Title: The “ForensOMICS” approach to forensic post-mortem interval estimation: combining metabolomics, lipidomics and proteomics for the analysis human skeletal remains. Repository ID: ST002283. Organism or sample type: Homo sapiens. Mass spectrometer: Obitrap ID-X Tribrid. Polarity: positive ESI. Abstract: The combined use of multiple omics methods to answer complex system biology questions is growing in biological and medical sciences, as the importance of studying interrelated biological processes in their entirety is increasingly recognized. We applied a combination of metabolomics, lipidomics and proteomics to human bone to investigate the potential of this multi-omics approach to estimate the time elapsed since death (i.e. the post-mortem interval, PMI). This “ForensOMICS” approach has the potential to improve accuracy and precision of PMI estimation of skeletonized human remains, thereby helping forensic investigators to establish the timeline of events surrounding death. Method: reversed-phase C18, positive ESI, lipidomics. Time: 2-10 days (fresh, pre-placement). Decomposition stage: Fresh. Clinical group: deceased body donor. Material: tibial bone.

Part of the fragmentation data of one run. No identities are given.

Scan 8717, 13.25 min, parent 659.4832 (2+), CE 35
strong (>30%): 133.086 173.460 177.112
medium (5-30%): 221.139 341.342 117.091 199.126 784.490 828.512 175.097 131.070 265.164 916.562 811.493 353.218 251.665 767.457 385.370

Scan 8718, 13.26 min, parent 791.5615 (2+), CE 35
strong (>30%): 133.086 177.112 173.455 173.465
medium (5-30%): 221.139 791.566 341.342 199.125 783.556 1301.928 1256.902 385.370 1389.975 783.050 283.175 916.560 916.218 146.094

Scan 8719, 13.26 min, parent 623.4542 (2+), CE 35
strong (>30%): 133.086 177.112 173.461 221.139
medium (5-30%): 117.091 964.713 199.126 767.462 313.311 615.440 243.151 740.467 269.284 353.218 309.191 1008.741 124.081 357.337

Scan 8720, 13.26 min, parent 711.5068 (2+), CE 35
strong (>30%): 133.086 177.112 173.461
medium (5-30%): 221.139 313.310 199.126 702.989 711.508 357.337 243.152 131.070 1185.842 1140.818 1229.863 872.543 960.602 161.117 1184.831

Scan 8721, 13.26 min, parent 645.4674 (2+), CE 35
strong (>30%): 133.086 177.112 173.460 221.138
medium (5-30%): 117.091 199.125 313.310 460.285 357.337 243.152 637.455 131.070 175.097 920.691 283.176 784.491 964.716 1052.765

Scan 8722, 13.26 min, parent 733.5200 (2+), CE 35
strong (>30%): 133.086 177.112
medium (5-30%): 173.461 221.139 199.126 357.337 313.311 147.354 960.589 1229.876 1140.827 397.245 265.165 725.004 309.191 1048.647 147.363 1097.793

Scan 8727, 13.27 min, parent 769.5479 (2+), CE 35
strong (>30%): 133.086 173.462 177.112
medium (5-30%): 221.139 341.342 769.548 1048.645 199.125 960.598 1124.823 353.218 761.535 173.453 309.191 761.034 385.370 265.166 916.567

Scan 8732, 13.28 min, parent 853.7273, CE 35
strong (>30%): 577.515 845.424 338.871 233.776 177.114 207.121 118.053 144.950 149.980 160.100 138.057 147.084 121.887 103.060 91.118 95.086

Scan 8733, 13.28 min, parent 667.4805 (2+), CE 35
strong (>30%): 133.086 173.461 177.112 221.139
medium (5-30%): 313.311 199.126 243.151 667.482 1096.790 353.217 1052.761 964.714 723.437 960.594 828.513 134.089 357.338 428.634

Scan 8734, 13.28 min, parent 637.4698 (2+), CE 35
strong (>30%): 133.086 177.112
medium (5-30%): 221.139 173.464 199.126 147.358 173.455 147.378 117.091 628.954 784.490 175.096 635.387 385.369 1080.804 494.299 353.217 147.367

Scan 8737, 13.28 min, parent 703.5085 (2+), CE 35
strong (>30%): 133.086 173.460 177.112
medium (5-30%): 221.139 199.126 341.342 695.500 265.165 694.996 916.568 353.217 1124.828 385.369 1169.852 1212.869 1080.795 175.097 131.070

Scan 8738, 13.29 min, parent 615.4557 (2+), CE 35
strong (>30%): 133.086 173.464 173.454 177.112
medium (5-30%): 221.139 199.126 828.512 811.492 657.241 1063.006 696.440 349.952 798.452 341.344 180.831 159.155 248.496 152.367

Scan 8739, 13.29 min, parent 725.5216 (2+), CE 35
strong (>30%): 133.086 173.459 177.112
medium (5-30%): 221.139 341.343 251.666 385.368 717.507 397.245 175.097 1168.851 872.544 725.518 199.125 241.532 1124.827 283.175 738.541

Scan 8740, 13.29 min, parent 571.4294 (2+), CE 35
strong (>30%): 133.086 177.112 173.455 221.138
medium (5-30%): 173.465 199.126 635.385 243.151 283.176 591.362 309.191 993.748 580.569 740.466 117.091 723.441 905.694 385.369

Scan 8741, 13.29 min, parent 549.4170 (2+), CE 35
strong (>30%): 133.086 177.112 221.139
medium (5-30%): 173.463 147.355 591.362 547.332 406.251 385.368 740.463 341.342 860.664 147.365 723.442 117.091 155.099 679.410 199.126

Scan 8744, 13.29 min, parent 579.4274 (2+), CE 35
strong (>30%): 133.086 177.112 173.456
medium (5-30%): 221.139 173.465 199.126 283.176 357.337 117.091 635.386 353.217 221.640 784.492 309.191 570.914 591.358 175.097 155.099

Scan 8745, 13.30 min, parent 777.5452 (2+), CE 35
strong (>30%): 133.086 177.112 173.455 221.138
medium (5-30%): 173.465 769.533 313.311 916.566 265.165 357.336 199.125 175.097 1004.628 1184.851 341.779 229.652 131.070 155.099

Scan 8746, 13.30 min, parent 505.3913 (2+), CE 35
strong (>30%): 133.086 173.459 177.112
medium (5-30%): 362.223 221.139 199.125 547.333 362.724 503.307 243.152 591.357 608.386 283.176 548.337 564.358 117.091 124.081 635.388

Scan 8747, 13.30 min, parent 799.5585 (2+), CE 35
strong (>30%): 133.086 177.112
medium (5-30%): 799.557 173.463 221.139 313.311 357.337 147.362 791.543 173.454 353.218 147.352 175.097 1273.895 243.151 1316.922 283.175 1317.930

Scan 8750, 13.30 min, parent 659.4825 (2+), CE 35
strong (>30%): 133.086 173.456 177.112 173.465
medium (5-30%): 221.138 173.471 341.343 664.638 829.533 324.682 222.698 199.125 250.315 117.091 178.410 226.674 164.514 127.003

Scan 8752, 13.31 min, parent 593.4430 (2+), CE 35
strong (>30%): 133.086 173.457 177.112
medium (5-30%): 221.139 173.466 309.192 265.165 199.125 117.091 584.929 948.716 177.120 341.342 450.775 635.384 342.345 828.519 353.219

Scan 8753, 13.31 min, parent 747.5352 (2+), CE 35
strong (>30%): 133.086 173.458 177.112
medium (5-30%): 221.138 199.125 341.341 385.369 747.539 739.525 131.070 1301.932 161.117 1317.027 828.495 916.572 1332.496 229.652 308.268

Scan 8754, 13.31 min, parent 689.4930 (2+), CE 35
strong (>30%): 133.086 173.459 177.112 147.358 221.139
medium (5-30%): 147.349 147.368 147.338 681.479 251.664 1005.837 496.271 147.378 1097.797 340.060 657.380 147.387 233.351

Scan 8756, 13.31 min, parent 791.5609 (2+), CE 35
strong (>30%): 133.086 173.458 177.112
medium (5-30%): 221.139 341.342 385.368 199.125 283.175 397.245 783.549 1344.958 1048.654 1092.678 1212.876 353.219 327.202 783.045 1168.853

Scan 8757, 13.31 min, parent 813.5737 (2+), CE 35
strong (>30%): 177.112 221.139 813.574 173.455 173.465
medium (5-30%): 341.342 805.561 199.125 243.152 283.175 1301.926 1092.674 265.165 184.074 353.218 1345.964 1136.699 1168.842

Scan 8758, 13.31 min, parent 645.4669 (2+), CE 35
strong (>30%): 133.086 173.458 177.112
medium (5-30%): 221.139 199.126 117.091 265.165 740.468 313.311 309.191 353.217 1052.767 131.070 872.551 357.337 784.491 175.096 269.285

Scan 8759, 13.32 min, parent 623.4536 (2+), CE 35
strong (>30%): 133.086 177.112 173.459
medium (5-30%): 221.139 199.126 313.310 117.091 357.338 265.165 615.442 964.706 784.493 124.081 679.415 828.519 175.097 1053.766 829.514

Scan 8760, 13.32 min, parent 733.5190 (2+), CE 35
strong (>30%): 133.086 177.112 173.462 221.139
medium (5-30%): 147.353 353.217 313.312 251.665 397.244 147.363 175.097 357.337 1141.821 147.374 1097.795 1073.754 131.070 147.343

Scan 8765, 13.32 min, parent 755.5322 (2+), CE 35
strong (>30%): 133.086 177.112 173.455 173.464 221.138
medium (5-30%): 755.533 199.125 357.337 1141.818 313.310 747.522 243.997 916.574 189.606 270.290 134.089 160.517 181.502

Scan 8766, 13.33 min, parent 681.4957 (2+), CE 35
strong (>30%): 133.086 177.112 221.139
medium (5-30%): 173.464 173.455 147.358 341.342 309.191 496.271 672.984 199.126 353.216 147.348 681.497 960.590 175.097 1169.848 740.465

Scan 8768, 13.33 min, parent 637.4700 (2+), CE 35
strong (>30%): 133.086 173.459 177.112
medium (5-30%): 221.138 199.125 341.343 117.091 1037.777 628.957 309.191 1080.802 385.369 1036.767 353.218 679.414 949.726 975.717 131.070

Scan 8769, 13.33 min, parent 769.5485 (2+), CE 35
strong (>30%): 133.086 173.458 177.112
medium (5-30%): 221.139 769.549 341.341 353.218 1257.910 1168.842 309.192 1213.879 199.125 761.536 385.369 131.071 1476.445 283.176 1081.785

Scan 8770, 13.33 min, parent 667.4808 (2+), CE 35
strong (>30%): 133.086 173.458 177.112 221.139
medium (5-30%): 1052.770 199.126 265.166 357.337 1008.742 229.652 131.070 353.219 1140.818 313.310 960.588 251.665 899.539 828.521

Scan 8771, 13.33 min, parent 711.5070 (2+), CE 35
strong (>30%): 133.086 173.458 177.112
medium (5-30%): 221.139 313.310 199.125 265.165 1096.790 1228.871 703.498 872.546 711.505 357.337 1052.766 916.564 134.089 829.514 397.242

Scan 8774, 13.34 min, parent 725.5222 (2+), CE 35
strong (>30%): 133.086 177.112 173.464 221.139 173.454
medium (5-30%): 341.342 385.368 916.567 725.524 353.219 309.191 1004.625 1212.876 717.506 965.313 199.125 917.582 248.966

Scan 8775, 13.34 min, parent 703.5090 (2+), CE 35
strong (>30%): 133.086 173.459 177.112
medium (5-30%): 221.138 199.125 341.342 703.507 309.189 385.369 960.598 353.219 1036.777 1379.801 283.177 1125.816 655.248 209.876 1029.352

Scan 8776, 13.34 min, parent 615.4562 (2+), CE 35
strong (>30%): 133.086 173.461 177.112 221.138
medium (5-30%): 341.341 740.462 117.091 696.435 199.126 784.493 309.192 598.466 767.463 993.757 1036.767 872.541 334.130 297.316

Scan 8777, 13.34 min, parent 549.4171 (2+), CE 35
strong (>30%): 133.086 173.461 177.112
medium (5-30%): 221.139 406.249 406.750 635.385 265.165 948.721 591.361 861.668 547.334 249.167 178.116 407.366 305.197 199.488 328.297

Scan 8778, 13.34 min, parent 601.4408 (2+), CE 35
strong (>30%): 133.086 173.458 177.112
medium (5-30%): 221.138 117.091 313.311 784.487 357.336 828.519 1162.446 131.070 920.691 175.096 723.436 964.709 229.652 243.152 593.432

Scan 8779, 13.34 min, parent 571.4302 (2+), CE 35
strong (>30%): 133.086 177.112 173.461 221.139
medium (5-30%): 554.435 199.125 147.353 562.917 696.436 341.342 147.362 134.089 147.373 428.263 117.091 679.416 371.228 309.191

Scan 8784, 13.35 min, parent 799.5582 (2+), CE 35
strong (>30%): 173.460 133.086 177.112
medium (5-30%): 799.557 221.139 313.310 1229.878 309.190 1097.792 357.338 161.117 319.917 340.789 721.497 363.885 514.066 159.478
weak (<5%): 169.665

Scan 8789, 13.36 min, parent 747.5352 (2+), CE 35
strong (>30%): 133.086 177.112 173.464 221.139
medium (5-30%): 173.454 341.342 747.541 199.126 385.369 131.070 739.524 309.192 1300.928 243.152 134.089 960.592 916.570 1004.629

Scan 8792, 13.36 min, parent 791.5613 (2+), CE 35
strong (>30%): 133.086 177.112 173.457
medium (5-30%): 221.139 199.126 341.342 309.191 283.175 1345.958 1213.870 134.089 1256.904 173.466 783.550 783.047 385.367 1092.666 493.389

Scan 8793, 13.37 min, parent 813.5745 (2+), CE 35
strong (>30%): 177.112 173.462 221.139 813.572 341.342 199.125
medium (5-30%): 805.559 173.453 283.176 265.165 1180.718 1136.705 1433.016 397.244 1345.964 946.709 385.368 1225.758

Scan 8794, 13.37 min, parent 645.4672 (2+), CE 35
strong (>30%): 133.086 177.112 173.464
medium (5-30%): 221.139 173.454 313.311 199.126 117.091 353.218 1052.766 357.337 784.491 1008.739 265.165 636.953 243.151 175.097 872.534

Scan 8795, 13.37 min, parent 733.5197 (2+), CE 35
strong (>30%): 133.086 177.112 221.139
medium (5-30%): 173.455 173.465 725.507 357.338 313.311 1228.868 1140.822 265.165 199.125 1136.707 725.006 1048.653 175.097 1011.067 1185.840

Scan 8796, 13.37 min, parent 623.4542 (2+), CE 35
strong (>30%): 133.086 173.456 177.112 221.139
medium (5-30%): 173.465 313.310 117.091 309.193 199.125 265.165 134.089 229.652 679.409 131.070 723.439 784.489 767.466 346.045

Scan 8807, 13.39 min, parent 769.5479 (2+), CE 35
strong (>30%): 133.086 177.112 173.464
medium (5-30%): 221.139 173.454 341.342 385.369 769.546 265.165 199.126 309.191 1048.648 327.201 175.097 1257.916 131.070 161.117 1005.625

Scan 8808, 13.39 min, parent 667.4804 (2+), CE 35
strong (>30%): 133.086 173.459 177.112
medium (5-30%): 221.139 313.310 828.519 784.491 1053.777 131.070 243.152 134.089 309.192 364.293 199.125 1096.902 749.790 1113.314 353.218

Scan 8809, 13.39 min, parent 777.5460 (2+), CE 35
strong (>30%): 133.086 173.456 177.112 221.139
medium (5-30%): 173.466 357.337 313.310 175.097 1136.699 243.151 161.118 265.165 199.125 1272.899 131.070 327.200 797.899 1425.356

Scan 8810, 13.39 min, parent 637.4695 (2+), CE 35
strong (>30%): 133.086 173.455 177.112 173.465
medium (5-30%): 221.139 768.458 949.726 117.091 812.489 272.730 568.137 471.362 1024.970 737.099 221.640 199.627 314.586 245.660

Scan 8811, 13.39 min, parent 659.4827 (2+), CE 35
strong (>30%): 133.086 177.112 173.462
medium (5-30%): 221.139 147.356 117.091 1081.806 134.089 643.492 1082.802 651.972 147.346 1038.786 147.365 199.126 341.344 178.116 1125.823

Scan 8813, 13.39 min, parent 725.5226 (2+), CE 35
strong (>30%): 133.086 177.112 173.461
medium (5-30%): 221.138 199.125 341.343 353.217 725.524 717.512 283.176 1080.799 385.368 960.598 1257.903 207.639 175.096 916.572 1169.853

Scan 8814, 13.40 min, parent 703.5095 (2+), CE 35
strong (>30%): 133.086 177.112
medium (5-30%): 173.464 173.454 221.138 385.370 916.565 341.342 1124.826 265.164 1213.880 1080.797 199.125 694.996 353.218 1036.776 175.096 309.191

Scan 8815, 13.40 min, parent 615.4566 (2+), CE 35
strong (>30%): 133.086 177.112 173.457
medium (5-30%): 221.138 199.125 397.245 243.152 341.342 173.466 1036.771 131.070 385.368 309.192 353.218 696.436 327.202 117.091 155.099

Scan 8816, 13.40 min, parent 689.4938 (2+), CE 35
strong (>30%): 133.086 177.112 173.457 221.139
medium (5-30%): 313.310 199.126 357.338 1140.820 1052.765 283.176 1053.775 828.518 681.480 173.466 944.573 134.089 873.545 175.097

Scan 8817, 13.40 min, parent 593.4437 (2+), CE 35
strong (>30%): 133.086 173.461 177.112
medium (5-30%): 221.139 199.125 341.342 740.466 635.386 385.368 811.493 397.243 117.091 353.218 175.097 221.641 309.192 784.491 652.416

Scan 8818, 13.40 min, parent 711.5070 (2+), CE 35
strong (>30%): 133.086 177.112 173.460
medium (5-30%): 221.138 711.506 147.352 1184.844 313.310 702.992 591.364 357.337 1228.870 265.165 147.362 740.462 353.218 872.542 243.152

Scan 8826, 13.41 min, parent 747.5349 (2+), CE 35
strong (>30%): 133.086 177.112
medium (5-30%): 221.139 173.455 173.465 341.342 199.125 309.191 739.524 134.089 1004.621 739.019 175.097 1093.676 385.369 265.165 353.218 161.118

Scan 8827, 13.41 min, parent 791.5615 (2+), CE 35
strong (>30%): 133.086 177.112 173.459
medium (5-30%): 791.570 221.139 199.126 493.391 341.342 385.368 1300.934 309.191 265.165 134.089 1345.962 1256.901 1388.983 1048.649 219.123
